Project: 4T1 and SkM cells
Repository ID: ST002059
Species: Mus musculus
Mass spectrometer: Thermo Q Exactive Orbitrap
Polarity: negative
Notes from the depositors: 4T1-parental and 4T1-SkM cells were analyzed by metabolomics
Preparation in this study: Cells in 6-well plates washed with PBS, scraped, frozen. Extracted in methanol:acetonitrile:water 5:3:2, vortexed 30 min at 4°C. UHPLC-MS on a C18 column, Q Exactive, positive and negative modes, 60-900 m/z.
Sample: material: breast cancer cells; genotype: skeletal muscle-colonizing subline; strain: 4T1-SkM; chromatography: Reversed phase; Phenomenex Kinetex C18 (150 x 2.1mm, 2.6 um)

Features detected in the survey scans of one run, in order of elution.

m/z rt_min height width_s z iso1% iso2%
421.148 3.46 3.1e3 5 - - -
147.030 3.47 5.9e4 2 - - -
120.019 3.47 3.4e4 2 - - -
124.014 3.47 2.3e4 2 - - -
117.019 3.47 1.4e4 3 - - -
589.337 3.47 9.0e3 19 - - -
123.030 3.47 8.4e3 21 - - -
165.040 3.47 5.4e3 18 - - -
149.993 3.47 5.0e3 38 - - -
212.005 3.47 4.0e3 21 - - -
522.392 3.47 3.6e3 4 - - -
299.044 3.47 3.2e3 5 - - -
125.899 3.47 1.0e4 7 - - -
641.571 3.47 5.2e3 16 - - -
397.255 3.47 4.3e3 22 - - -
108.901 3.48 5.2e3 24 - - -
586.532 3.48 4.3e3 8 - - -
154.946 3.48 3.5e3 6 - - -
273.075 3.48 3.3e3 14 - - -
185.118 3.48 3.0e3 5 - - -
405.304 3.48 2.8e3 7 - - -
339.200 3.49 3.8e4 57 1 23 -
297.153 3.49 3.3e4 73 - - -
701.540 3.49 5.1e3 19 - - -
571.326 3.49 4.9e3 18 - - -
243.100 3.49 3.5e3 13 - - -
120.055 3.50 7.5e4 3 1 6 -
132.056 3.50 7.1e4 3 1 7 12
157.051 3.50 5.5e4 5 1 8 -
121.051 3.50 4.2e4 8 - - -
147.067 3.50 3.9e4 5 - - -
172.062 3.50 3.8e4 3 - - -
118.040 3.50 3.6e4 8 - - -
134.035 3.50 3.0e4 7 - - -
184.062 3.50 2.1e4 6 - - -
158.046 3.50 2.0e4 7 - - -
155.035 3.50 2.0e4 4 - - -
198.078 3.50 1.7e4 3 - - -
144.056 3.50 1.7e4 3 - - -
161.046 3.50 1.7e4 7 - - -
146.071 3.50 1.5e4 3 - - -
225.089 3.50 1.5e4 7 - - -
161.082 3.50 1.4e4 8 - - -
196.062 3.50 1.2e4 3 - - -
200.094 3.50 1.2e4 2 - - -
169.051 3.50 1.2e4 3 - - -
199.073 3.50 1.1e4 16 - - -
210.078 3.50 1.1e4 5 - - -
175.062 3.50 1.1e4 9 - - -
211.073 3.50 1.0e4 5 - - -
156.056 3.50 9.8e3 5 - - -
205.073 3.50 9.5e3 10 - - -
237.089 3.50 9.3e3 7 - - -
223.073 3.50 7.9e3 7 - - -
190.073 3.50 6.9e3 10 - - -
239.105 3.50 6.7e3 7 - - -
167.035 3.50 6.7e3 11 - - -
140.024 3.50 6.2e3 12 - - -
129.032 3.50 6.0e3 10 - - -
266.116 3.50 5.1e3 13 - - -
119.060 3.50 5.1e3 4 - - -
196.010 3.50 4.9e3 41 - - -
214.073 3.50 4.6e3 7 - - -
169.958 3.50 4.3e3 4 - - -
249.153 3.50 4.0e3 9 - - -
221.058 3.50 3.9e3 4 - - -
267.233 3.50 3.5e3 10 - - -
235.073 3.50 3.3e3 4 - - -
116.024 3.51 4.5e4 4 - - -
108.019 3.51 4.4e4 4 - - -
122.035 3.51 4.0e4 7 - - -
93.008 3.51 3.9e4 4 - - -
117.019 3.51 3.3e4 3 - - -
104.024 3.51 3.2e4 5 - - -
170.046 3.51 3.1e4 3 - - -
65.013 3.51 2.7e4 5 - - -
156.031 3.51 2.2e4 3 - - -
107.024 3.51 2.0e4 8 - - -
143.035 3.51 2.0e4 4 - - -
145.014 3.51 1.7e4 3 - - -
124.014 3.51 1.7e4 4 - - -
135.030 3.51 1.6e4 7 - - -
174.041 3.51 1.6e4 3 - - -
133.014 3.51 1.6e4 3 - - -
173.046 3.51 1.6e4 3 - - -
118.003 3.51 1.5e4 3 - - -
182.046 3.51 1.5e4 4 - - -
66.008 3.51 1.5e4 5 - - -
69.008 3.51 1.4e4 11 - - -
132.019 3.51 1.4e4 6 - - -
94.003 3.51 1.3e4 7 - - -
130.027 3.51 1.2e4 3 - - -
146.035 3.51 1.2e4 4 - - -
168.031 3.51 1.2e4 5 - - -
186.041 3.51 1.2e4 11 - - -
142.015 3.51 1.1e4 4 - - -
65.997 3.51 9.7e3 9 - - -
209.058 3.51 9.5e3 4 - - -
335.296 3.51 8.8e3 3 - - -
183.042 3.51 8.4e3 4 - - -
144.043 3.51 7.8e3 6 - - -
108.038 3.51 7.7e3 10 - - -
171.030 3.51 7.6e3 4 - - -
80.000 3.51 7.4e3 4 - - -
138.030 3.51 7.3e3 5 - - -
195.042 3.51 7.2e3 10 - - -
200.057 3.51 7.0e3 6 - - -
160.051 3.51 6.9e3 27 - - -
198.041 3.51 6.6e3 11 - - -
185.057 3.51 5.7e3 4 - - -
207.042 3.51 5.3e3 6 - - -
135.019 3.51 5.0e3 8 - - -
84.019 3.51 4.2e3 7 - - -
177.041 3.51 4.0e3 4 - - -
208.062 3.51 3.5e3 3 - - -
154.028 3.51 3.4e3 4 - - -
287.080 3.51 2.9e3 6 - - -
78.917 3.52 3.7e3 11 - - -
166.993 3.52 3.7e3 12 - - -
159.030 3.53 1.8e4 5 - - -
103.016 3.53 1.1e4 4 - - -
119.024 3.53 9.4e3 5 - - -
325.184 3.53 6.6e4 57 - - -
91.029 3.53 4.0e4 5 - - -
110.035 3.53 1.6e4 7 - - -
468.289 3.53 1.0e4 21 - - -
255.088 3.53 8.1e3 7 - - -
221.103 3.53 5.1e3 7 - - -
279.233 3.53 4.5e3 27 - - -
495.302 3.53 3.5e3 18 - - -
125.899 3.54 1.1e4 8 - - -
444.245 3.54 6.6e3 23 - - -
595.373 3.54 4.8e3 20 - - -
654.462 3.54 4.6e3 28 - - -
780.574 3.54 3.7e3 6 - - -
139.998 3.54 2.6e3 4 - - -
109.039 3.55 3.4e4 9 - - -
99.924 3.55 1.7e4 5 - - -
150.066 3.55 1.6e4 6 - - -
162.066 3.55 9.9e3 2 - - -
134.071 3.55 8.6e3 17 - - -
162.077 3.55 5.6e3 16 - - -
158.071 3.55 4.4e3 5 - - -
179.056 3.55 3.7e3 8 - - -
309.174 3.55 3.3e3 4 - - -
90.026 3.55 2.9e3 3 - - -
96.055 3.56 8.0e3 10 - - -
426.187 3.56 3.6e3 9 - - -
157.025 3.56 3.2e3 6 - - -
171.019 3.56 3.0e3 5 - - -
117.019 3.59 3.3e4 2 - - -
89.013 3.59 1.9e4 7 - - -
102.008 3.59 1.8e4 4 - - -
80.024 3.59 1.2e4 16 - - -
144.043 3.59 1.1e4 4 - - -
119.035 3.59 9.0e3 16 - - -
79.029 3.59 9.0e3 4 - - -
108.055 3.59 8.7e3 18 - - -
84.027 3.59 8.3e3 19 - - -
163.025 3.59 7.6e3 9 - - -
94.040 3.59 6.6e3 18 - - -
171.041 3.59 4.2e3 4 - - -
570.331 3.59 3.5e3 12 - - -
97.003 3.60 1.0e4 10 - - -
197.057 3.61 7.6e3 5 - - -
183.042 3.61 6.8e3 5 - - -
209.058 3.61 5.6e3 4 - - -
655.458 3.61 4.8e3 17 - - -
187.133 3.61 4.1e3 13 - - -
590.339 3.61 4.0e3 11 - - -
216.089 3.61 4.0e3 5 - - -
394.299 3.61 4.0e3 17 - - -
238.085 3.61 3.9e3 11 - - -
228.205 3.61 3.5e3 12 - - -
127.050 3.61 2.8e3 4 - - -
510.364 3.62 7.4e4 45 - - -
147.030 3.62 3.6e4 4 - - -
343.171 3.62 2.7e4 23 1 21 -
141.019 3.62 2.5e4 5 - - -
679.548 3.62 1.8e4 19 1 54 -
159.030 3.62 1.8e4 3 - - -
156.031 3.62 1.5e4 5 - - -
145.014 3.62 1.3e4 5 - - -
146.035 3.62 1.2e4 3 - - -
445.239 3.62 9.7e3 21 - - -
703.598 3.62 8.2e3 19 1 36 -
128.012 3.62 8.0e3 3 - - -
755.527 3.62 6.8e3 19 1 52 -
158.035 3.62 6.7e3 6 - - -
395.293 3.62 6.1e3 38 - - -
171.030 3.62 5.8e3 3 - - -
154.027 3.62 4.6e3 3 - - -
116.892 3.62 4.5e3 12 - - -
300.100 3.62 4.5e3 14 - - -
84.950 3.62 3.9e3 11 - - -
135.019 3.62 3.8e3 3 - - -
287.080 3.62 3.7e3 7 - - -
229.067 3.62 3.1e3 13 - - -
169.958 3.62 2.8e3 7 - - -
197.076 3.63 1.0e4 19 - - -
297.280 3.63 9.8e3 4 - - -
618.485 3.63 8.2e3 44 - - -
223.125 3.63 4.6e3 18 - - -
201.957 3.63 4.6e3 26 - - -
286.083 3.63 4.1e3 5 - - -
267.233 3.63 4.0e3 9 - - -
213.025 3.63 3.4e3 6 - - -
110.898 3.63 3.1e3 9 - - -
671.351 3.63 3.0e3 8 - - -
548.425 3.63 2.8e3 10 - - -
451.292 3.63 2.6e3 5 - - -
569.329 3.64 8.9e3 26 - - -
168.980 3.64 5.6e3 10 - - -
185.057 3.64 4.6e3 8 - - -
561.438 3.65 4.0e3 13 - - -
511.358 3.66 8.1e4 44 1 35 -
747.519 3.66 7.7e4 11 - - -
341.174 3.66 7.6e4 25 1 17 -
701.595 3.66 5.4e4 20 1 50 -
305.198 3.66 5.0e4 21 1 11 -
677.550 3.66 4.1e4 20 1 54 -
593.373 3.66 3.0e4 20 1 39 -
443.242 3.66 2.3e4 30 - - -
393.296 3.66 1.5e4 25 - - -
617.482 3.66 1.5e4 22 - - -
461.349 3.66 1.1e4 19 1 35 -
298.943 3.66 1.0e4 10 - - -
749.525 3.66 8.5e3 12 - - -
547.422 3.66 6.5e3 29 - - -
407.265 3.66 5.8e3 13 - - -
161.099 3.66 5.2e3 21 - - -
239.060 3.66 5.0e3 12 - - -
116.962 3.66 5.0e3 11 - - -
108.038 3.66 4.6e3 5 - - -
743.524 3.66 4.3e3 8 - - -
120.930 3.66 4.1e3 3 - - -
401.141 3.66 3.6e3 10 - - -
157.991 3.66 3.5e3 4 - - -
405.304 3.66 3.2e3 5 - - -
122.023 3.66 3.1e3 5 - - -
215.165 3.66 2.7e3 5 - - -
702.543 3.66 2.6e3 5 - - -
425.185 3.67 1.4e4 20 - - -
160.937 3.67 9.3e3 9 - - -
437.304 3.67 5.0e3 23 - - -
361.278 3.67 4.9e3 20 - - -
465.307 3.67 4.1e3 13 - - -
223.020 3.67 4.1e3 11 - - -
523.378 3.67 3.7e3 3 - - -
592.323 3.67 3.6e3 6 - - -
721.503 3.67 3.3e3 5 - - -
403.343 3.68 3.0e4 3 1 20 -
379.299 3.68 2.3e4 3 1 26 22
391.289 3.68 3.7e3 5 - - -
147.030 3.69 2.8e4 4 - - -
99.924 3.69 2.3e4 9 - - -
138.030 3.69 5.2e3 5 - - -
239.105 3.69 3.5e3 4 - - -
417.322 3.70 3.1e3 4 - - -
198.931 3.71 7.4e3 9 - - -
387.294 3.72 6.7e3 20 - - -
591.321 3.72 7.7e3 9 - - -
450.297 3.72 3.0e3 5 - - -
297.280 3.73 2.4e4 3 - - -
367.215 3.73 7.5e3 49 - - -
297.120 3.73 6.0e3 20 - - -
153.021 3.73 5.2e3 21 - - -
759.510 3.73 4.4e3 10 - - -
371.138 3.73 4.1e3 12 - - -
108.995 3.74 8.9e4 2 - - -
748.522 3.74 3.2e4 15 - - -
687.579 3.74 3.0e4 21 1 66 -
164.034 3.74 2.1e4 3 - - -
579.358 3.74 1.6e4 22 - - -
248.080 3.75 6.4e4 2 - - -
146.045 3.75 4.6e4 2 - - -
277.051 3.75 4.3e4 3 - - -
861.550 3.75 4.3e4 3 1 46 -
453.271 3.75 3.1e4 4 1 25 -
201.088 3.75 3.0e4 2 - - -
102.018 3.75 2.4e4 2 - - -
885.550 3.75 2.2e4 2 - - -
887.566 3.75 2.0e4 3 1 45 -
154.050 3.75 2.0e4 3 - - -
876.508 3.75 1.9e4 3 1 61 -
152.985 3.75 1.8e4 2 - - -
112.014 3.75 1.4e4 3 - - -
157.024 3.75 1.3e4 2 - - -
835.535 3.75 1.3e4 3 - - -
95.951 3.75 1.3e4 3 - - -
768.531 3.75 1.3e4 2 - - -
171.040 3.75 1.2e4 3 - - -
227.104 3.75 1.0e4 2 - - -
419.152 3.75 8.4e3 4 - - -
902.522 3.75 7.9e3 2 - - -
276.054 3.75 6.6e3 11 - - -
130.956 3.76 8.8e4 3 - - -
778.561 3.76 6.2e4 3 1 53 17
174.040 3.76 6.2e4 2 - - -
794.548 3.76 5.2e4 3 1 50 50
173.056 3.76 3.6e4 2 - - -
154.965 3.76 1.8e4 2 - - -
256.846 3.76 1.7e4 3 - - -
856.607 3.76 1.6e4 2 - - -
185.056 3.76 1.6e4 1 - - -
411.170 3.76 1.5e4 3 - - -
130.050 3.76 1.5e4 2 - - -
202.046 3.76 1.4e4 1 - - -
820.563 3.76 1.4e4 2 - - -
821.566 3.76 1.3e4 2 1 60 -
203.056 3.76 1.2e4 2 - - -
144.029 3.76 1.0e4 2 - - -
502.294 3.77 8.0e4 2 1 30 -
792.577 3.77 7.0e4 3 1 43 -
131.034 3.77 6.2e4 4 - - -
94.924 3.77 5.7e4 3 - - -
500.279 3.77 4.9e4 3 1 29 -
174.886 3.77 4.2e4 4 - - -
526.294 3.77 3.9e4 2 1 29 -
387.115 3.77 3.5e4 2 - - -
161.913 3.77 3.2e4 4 - - -
286.911 3.77 3.2e4 5 - - -
341.109 3.77 2.7e4 5 - - -
401.130 3.77 2.6e4 2 - - -
524.279 3.77 2.5e4 4 - - -
138.969 3.77 2.2e4 5 - - -
196.023 3.77 2.1e4 2 - - -
528.273 3.77 1.9e4 2 - - -
215.032 3.77 1.9e4 2 - - -
217.046 3.77 1.8e4 3 - - -
144.065 3.77 1.8e4 4 - - -
201.076 3.77 1.7e4 4 - - -
176.883 3.77 1.6e4 3 - - -
870.624 3.77 1.3e4 3 - - -
189.076 3.77 1.2e4 2 - - -
122.974 3.77 1.1e4 2 - - -
480.310 3.77 1.1e4 2 - - -
188.056 3.77 1.0e4 3 - - -
231.087 3.77 9.0e3 2 - - -
223.020 3.77 7.8e4 2 - - -
155.873 3.77 7.7e4 2 - - -
104.953 3.77 7.0e4 2 - - -
168.989 3.77 6.4e4 6 - - -
156.942 3.77 6.0e4 6 - - -
210.931 3.77 5.3e4 2 - - -
137.023 3.77 4.3e4 4 - - -
157.871 3.77 4.1e4 2 - - -
180.973 3.77 4.0e4 3 - - -
145.923 3.77 3.8e4 2 - - -
184.915 3.77 3.7e4 2 - - -
101.932 3.77 3.1e4 2 - - -
212.979 3.77 3.0e4 5 - - -
119.946 3.77 2.6e4 2 - - -
130.943 3.77 1.9e4 13 - - -
158.081 3.77 1.9e4 5 - - -
179.055 3.77 1.9e4 20 - - -
185.081 3.77 1.5e4 4 - - -
111.007 3.77 1.4e4 4 - - -
203.031 3.77 1.3e4 5 - - -
221.081 3.77 1.1e4 4 - - -
172.097 3.77 1.0e4 2 - - -
235.973 3.78 8.0e4 2 - - -
156.990 3.78 8.0e4 3 - - -
99.924 3.78 7.2e4 5 - - -
212.834 3.78 7.0e4 2 - - -
132.867 3.78 6.0e4 4 - - -
142.974 3.78 5.3e4 3 - - -
131.070 3.78 5.1e4 4 - - -
134.864 3.78 4.1e4 3 - - -
187.007 3.78 4.1e4 3 - - -
281.249 3.78 4.0e4 7 - - -
171.019 3.78 3.8e4 11 - - -
132.953 3.78 3.7e4 4 - - -
201.113 3.78 3.6e4 4 - - -
153.867 3.78 3.6e4 2 - - -
164.947 3.78 3.5e4 2 - - -
157.900 3.78 3.4e4 2 - - -
200.944 3.78 3.2e4 2 - - -
173.117 3.78 3.1e4 3 - - -
216.830 3.78 3.1e4 2 - - -
220.960 3.78 2.8e4 2 - - -
171.946 3.78 2.8e4 2 - - -
162.019 3.78 2.6e4 5 - - -
128.958 3.78 2.5e4 2 - - -
241.144 3.78 2.2e4 3 - - -
346.056 3.78 2.1e4 8 - - -
215.128 3.78 2.1e4 2 - - -
138.018 3.78 2.0e4 8 - - -
198.931 3.78 1.9e4 2 - - -
136.862 3.78 1.6e4 4 - - -
105.959 3.78 1.5e4 4 - - -
98.954 3.79 9.2e4 3 - - -
280.866 3.79 7.7e4 3 - - -
214.832 3.79 7.1e4 2 - - -
203.868 3.79 7.0e4 3 - - -
205.867 3.79 5.9e4 3 - - -
114.018 3.79 5.8e4 4 - - -
85.006 3.79 5.6e4 2 - - -
214.921 3.79 5.6e4 3 - - -
360.839 3.79 5.4e4 1 - - -
